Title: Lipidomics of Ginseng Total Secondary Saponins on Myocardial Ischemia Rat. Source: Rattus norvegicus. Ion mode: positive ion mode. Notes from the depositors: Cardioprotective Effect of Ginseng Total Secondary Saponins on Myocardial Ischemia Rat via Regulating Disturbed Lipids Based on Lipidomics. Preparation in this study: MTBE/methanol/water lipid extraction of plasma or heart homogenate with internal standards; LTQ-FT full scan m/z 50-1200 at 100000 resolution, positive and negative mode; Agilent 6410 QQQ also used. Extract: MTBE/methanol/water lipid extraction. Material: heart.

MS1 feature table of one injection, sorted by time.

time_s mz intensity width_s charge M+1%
612 536.371 7.3e3 6 - -
613 404.236 4.8e3 14 - -
613 413.266 3.8e3 8 - -
621 496.436 1.1e4 6 - -
624 441.189 3.9e3 15 - -
627 928.663 7.7e3 7 - -
629 733.453 1.1e4 7 - -
633 467.302 6.7e3 4 - -
634 512.371 4.8e3 5 - -
636 535.351 1.0e4 9 - -
641 454.293 5.0e3 9 - -
643 696.537 5.0e3 18 - -
644 816.583 6.2e3 16 - -
645 942.503 7.1e3 7 - -
646 907.509 9.9e3 9 - -
648 793.598 9.1e3 13 - -
651 463.318 1.0e4 8 - -
651 927.662 8.9e3 16 - -
651 809.622 8.3e3 20 - -
653 816.640 6.0e3 5 - -
658 815.491 1.1e4 6 - -
660 477.394 8.1e3 9 - -
661 401.771 8.4e3 11 - -
668 644.207 8.7e3 8 - -
684 432.749 9.3e3 7 - -
685 889.485 1.1e4 7 - -
691 905.679 1.1e4 8 - -
835 744.553 7.6e3 6 - -
855 413.266 9.3e3 13 - -
857 766.559 1.1e4 13 - -
860 813.684 6.7e3 5 - -
870 890.672 6.7e3 5 - -
871 916.686 1.0e4 7 - -
872 890.780 7.7e3 6 - -
881 880.770 8.6e3 7 - -
893 896.823 1.0e4 6 - -
904 787.604 8.7e3 9 - -
938 815.581 1.1e4 10 - -
970 872.770 1.0e4 8 - -
973 823.758 1.0e4 5 - -
